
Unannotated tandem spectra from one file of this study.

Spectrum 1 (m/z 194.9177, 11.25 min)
{"MZ": [158.941, 194.918], "rel": [1, 100]}
